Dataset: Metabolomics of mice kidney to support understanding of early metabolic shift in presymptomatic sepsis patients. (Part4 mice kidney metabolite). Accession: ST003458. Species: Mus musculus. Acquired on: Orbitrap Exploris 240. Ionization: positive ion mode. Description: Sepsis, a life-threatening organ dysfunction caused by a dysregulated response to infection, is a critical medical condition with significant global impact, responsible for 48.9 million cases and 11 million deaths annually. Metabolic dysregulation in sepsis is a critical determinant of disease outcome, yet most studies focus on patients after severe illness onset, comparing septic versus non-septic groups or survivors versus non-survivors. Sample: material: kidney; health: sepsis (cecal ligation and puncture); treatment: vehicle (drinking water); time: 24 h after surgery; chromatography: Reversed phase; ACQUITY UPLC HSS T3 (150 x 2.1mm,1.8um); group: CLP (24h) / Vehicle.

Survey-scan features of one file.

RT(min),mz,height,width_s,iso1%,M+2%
7.74,339.054,7.3e5,4,-,-
7.75,810.416,1.6e6,4,-,-
7.75,113.060,1.1e6,4,-,-
7.75,304.176,9.5e5,3,-,-
7.75,795.104,7.2e5,3,79,-
7.75,199.180,3.3e5,5,-,-
7.76,229.180,2.7e6,3,-,-
7.76,810.508,2.7e6,3,-,-
7.76,810.599,2.4e6,3,-,-
7.76,891.656,1.8e6,3,-,-
7.76,266.152,1.7e6,4,21,-
7.76,891.557,1.7e6,5,-,-
7.76,298.178,1.6e6,3,-,-
7.76,810.689,1.5e6,5,-,-
7.76,810.872,1.4e6,3,-,-
7.76,177.055,1.3e6,3,-,-
7.76,891.357,1.3e6,3,82,-
7.76,810.781,1.2e6,4,-,-
7.76,891.257,1.1e6,3,114,-
7.76,243.195,1.1e6,3,-,-
7.76,810.326,1.0e6,3,-,-
7.76,227.212,7.9e5,3,-,-
7.76,242.212,7.7e5,3,-,-
7.76,810.967,7.0e5,3,-,-
7.76,815.504,6.6e5,3,-,-
7.76,249.149,6.4e5,7,-,-
7.76,95.085,5.5e5,6,-,-
7.76,743.134,5.2e5,3,-,-
7.76,97.101,3.8e5,3,-,-
7.76,246.222,3.4e5,4,-,-
7.78,891.455,1.9e6,3,-,-
7.78,821.593,9.5e5,3,-,-
7.78,821.670,5.6e5,3,-,-
7.78,235.133,5.2e5,7,-,-
7.78,892.055,4.6e5,5,-,-
7.79,109.101,1.5e6,4,-,-
7.79,241.177,9.5e5,3,-,-
7.79,821.518,9.0e5,3,-,-
7.79,255.159,5.9e5,3,-,-
7.79,859.762,3.6e5,4,-,-
7.79,821.360,3.1e5,5,-,-
7.80,762.980,7.2e5,5,-,-
7.80,617.357,5.0e5,3,-,-
7.81,195.138,3.6e5,4,-,-
7.81,219.138,3.4e5,5,-,-
7.81,798.564,3.1e5,3,-,-
7.82,346.222,8.0e5,3,-,-
7.82,175.112,7.7e5,3,-,-
7.82,191.164,5.7e5,3,-,-
7.83,448.218,1.9e6,3,-,-
7.83,225.043,1.2e6,3,-,-
7.83,264.055,9.2e5,2,-,-
7.83,237.079,8.2e5,2,-,-
7.83,754.090,3.5e5,3,-,-
7.84,240.196,5.6e5,2,-,-
7.84,241.141,5.1e5,3,-,-
7.84,215.164,4.7e5,5,-,-
7.85,265.104,1.0e6,3,-,-
7.85,170.154,7.4e5,3,-,-
7.85,237.157,6.7e5,3,-,-
7.85,308.171,5.5e5,3,-,-
7.85,237.147,5.4e5,5,-,-
7.86,317.243,6.3e5,3,-,-
7.86,81.070,5.2e5,4,-,-
7.86,442.338,3.5e5,5,-,-
7.87,90.977,4.8e5,75,-,-
7.87,102.091,3.1e5,4,-,-
7.89,174.992,1.5e6,3,-,-
7.89,534.255,1.1e6,3,-,-
7.89,348.990,6.9e5,3,-,-
7.89,350.987,6.8e5,3,-,-
7.89,254.994,6.0e5,3,-,-
7.89,176.989,4.7e5,3,-,-
7.90,98.984,5.8e5,3,-,-
7.90,244.206,3.6e5,3,-,-
7.91,837.191,3.1e5,3,-,-
7.92,398.241,5.4e5,3,-,-
7.93,308.186,3.6e5,3,-,-
7.93,803.298,3.1e5,5,-,-
7.94,266.139,8.3e5,3,-,-
7.94,202.180,7.2e5,3,-,-
7.94,242.212,4.3e5,3,-,-
7.95,620.292,7.5e5,3,-,-
7.96,396.275,3.2e5,3,-,-
7.97,225.149,1.5e6,3,-,-
7.97,803.158,4.1e5,3,-,-
7.97,803.015,3.2e5,4,-,-
7.98,139.148,1.2e6,3,-,-
7.98,81.070,1.2e6,3,-,-
7.98,177.127,7.2e5,3,-,-
7.98,309.204,7.0e5,4,-,-
7.98,179.107,6.8e5,3,-,-
7.98,135.080,6.2e5,3,-,-
7.98,97.101,5.2e5,3,-,-
7.99,249.185,6.5e5,5,-,-
7.99,427.317,3.3e5,3,-,-
8.02,225.196,1.4e6,3,-,-
8.02,371.241,1.2e6,70,-,-
8.02,209.154,1.0e6,3,-,-
8.02,228.269,7.5e5,3,-,-
8.02,376.298,7.0e5,19,-,-
8.02,384.275,3.4e5,5,-,-
8.03,295.190,4.6e5,3,-,-
8.03,318.281,3.8e5,3,-,-
8.03,181.122,3.1e5,4,-,-
8.05,198.185,6.9e5,3,-,-
8.06,288.290,9.1e5,7,21,-
8.07,227.201,7.0e5,4,-,-
8.08,302.269,1.6e6,3,-,-
8.08,437.194,1.0e6,3,-,-
8.08,119.086,8.1e5,3,-,-
8.08,446.254,7.9e5,3,-,-
8.08,381.298,4.6e5,59,-,-
8.08,460.270,3.7e5,3,-,-
8.08,281.138,3.5e5,3,-,-
8.08,184.170,3.4e5,4,-,-
8.08,271.188,3.3e5,5,-,-
8.08,453.168,3.2e5,3,-,-
8.09,249.206,1.7e6,5,12,-
8.09,219.138,6.6e5,3,-,-
8.09,614.182,5.3e5,3,-,-
8.09,254.212,4.2e5,6,-,-
8.09,173.154,3.8e5,4,-,-
8.09,620.364,3.8e5,3,-,-
8.09,684.165,3.5e5,3,-,-
8.12,230.248,8.1e5,3,-,-
8.12,214.253,4.7e5,3,-,-
8.12,217.122,3.4e5,6,-,-
8.13,283.188,3.5e5,3,-,-
8.13,331.217,3.2e5,3,-,-
8.14,231.159,2.9e6,3,12,-
8.14,171.102,1.9e6,3,-,-
8.14,129.055,8.8e5,2,-,-
8.14,189.112,6.9e5,3,-,-
8.14,430.347,5.0e5,3,-,-
8.14,143.070,4.1e5,3,-,-
8.14,253.180,3.9e5,6,-,-
8.15,227.164,2.0e6,4,14,-
8.15,209.154,1.6e6,4,15,-
8.15,249.146,9.1e5,3,-,-
8.15,706.329,5.1e5,3,-,-
8.15,135.117,4.0e5,4,-,-
8.15,177.127,3.5e5,5,-,-
8.15,153.127,3.3e5,3,-,-
8.15,200.237,3.2e5,3,-,-
8.16,256.227,2.7e6,3,18,-
8.16,135.080,1.2e6,3,-,-
8.16,221.117,1.2e6,3,-,-
8.16,278.209,1.2e6,3,16,-
8.16,277.180,9.7e5,3,-,-
8.16,310.235,9.1e5,3,-,-
8.16,149.096,6.8e5,3,-,-
8.16,294.206,3.8e5,3,-,-
8.16,253.141,3.5e5,4,-,-
8.16,219.174,3.2e5,7,-,-
8.17,172.170,2.3e6,3,-,-
8.17,290.269,1.0e6,3,-,-
8.17,201.127,4.2e5,3,-,-
8.18,387.193,3.7e5,3,-,-
8.21,451.353,3.1e5,3,-,-
8.22,347.125,1.4e6,5,21,-
8.22,311.128,5.1e5,3,-,-
8.22,223.075,3.6e5,3,-,-
8.24,230.248,4.4e5,4,-,-
8.25,149.023,1.5e6,5,-,-
8.25,177.055,7.7e5,3,-,-
8.25,251.127,4.5e5,3,-,-
8.25,163.039,4.4e5,5,-,-
8.25,203.143,4.1e5,4,-,-
8.25,129.127,3.5e5,3,-,-
8.26,239.162,1.0e6,4,-,-
8.26,263.082,5.1e5,4,-,-
8.27,557.348,2.2e6,3,56,-
8.27,579.863,1.3e6,3,40,-
8.27,601.876,1.1e6,3,48,-
8.27,111.117,9.1e5,5,-,-
8.27,229.143,8.7e5,3,-,-
8.27,304.300,7.8e5,3,-,-
8.28,535.335,2.1e6,3,59,-
8.28,513.322,1.8e6,4,60,-
8.28,491.309,1.6e6,3,-,-
8.28,337.075,1.5e6,3,-,-
8.28,315.093,1.2e6,3,-,-
8.28,469.296,1.2e6,3,56,-
8.28,224.062,1.0e6,3,-,-
8.28,299.062,8.9e5,3,-,-
8.28,332.120,7.1e5,3,-,-
8.28,225.060,6.7e5,3,-,-
8.28,298.082,6.4e5,3,-,-
8.28,430.888,4.4e5,3,-,-
8.28,299.078,4.2e5,3,-,-
8.28,153.127,3.5e5,4,-,-
8.28,452.870,3.2e5,3,-,-
8.29,288.290,1.7e6,3,20,-
8.29,288.253,1.1e6,3,-,-
8.29,447.283,7.6e5,4,51,-
8.29,268.227,6.4e5,5,-,-
8.29,432.885,3.3e5,3,-,-
8.30,656.401,4.2e5,3,-,-
8.32,325.201,5.4e5,4,-,-
